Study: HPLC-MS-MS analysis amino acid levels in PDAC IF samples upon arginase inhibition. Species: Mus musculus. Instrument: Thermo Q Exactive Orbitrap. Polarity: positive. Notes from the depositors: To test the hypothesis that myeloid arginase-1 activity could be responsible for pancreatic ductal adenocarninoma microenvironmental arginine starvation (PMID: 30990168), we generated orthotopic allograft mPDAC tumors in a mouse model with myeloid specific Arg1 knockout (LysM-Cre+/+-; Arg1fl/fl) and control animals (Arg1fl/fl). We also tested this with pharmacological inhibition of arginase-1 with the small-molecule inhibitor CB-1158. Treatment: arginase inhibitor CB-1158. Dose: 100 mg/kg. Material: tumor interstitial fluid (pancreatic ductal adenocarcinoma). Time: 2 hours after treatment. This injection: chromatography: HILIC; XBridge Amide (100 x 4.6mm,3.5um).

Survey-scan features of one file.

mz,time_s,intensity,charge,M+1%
242.997,545,1.6e5,-,-
428.940,545,1.6e5,-,-
258.028,545,1.6e5,-,-
153.949,545,1.5e5,-,-
169.973,545,1.5e5,-,-
281.936,545,1.5e5,-,-
479.899,545,1.4e5,-,-
298.052,545,1.4e5,-,-
347.904,545,1.3e5,-,-
196.952,545,1.3e5,-,-
356.987,545,1.2e5,-,-
280.993,545,1.0e5,-,-
197.996,545,1.0e5,-,-
202.066,545,9.9e4,-,-
418.941,545,7.8e4,-,-
277.104,545,7.0e4,-,-
248.932,547,8.2e5,-,-
165.966,547,7.8e5,-,-
74.078,547,6.7e5,-,-
310.847,547,6.1e5,-,-
246.917,547,5.9e5,-,-
381.078,547,4.0e5,-,-
210.872,547,4.0e5,-,-
377.915,547,3.9e5,-,-
138.919,547,3.9e5,-,-
210.940,547,3.6e5,-,-
208.013,547,2.3e5,-,-
152.022,547,2.1e5,-,-
329.965,547,2.0e5,-,-
136.957,547,2.0e5,-,-
248.896,547,1.9e5,-,-
250.930,547,1.7e5,-,-
249.928,547,1.7e5,-,-
475.892,547,1.6e5,-,-
336.871,547,1.6e5,-,-
154.955,547,1.4e5,-,-
354.004,547,1.3e5,-,-
205.961,547,1.2e5,-,-
246.004,547,1.2e5,-,-
384.864,547,1.2e5,-,-
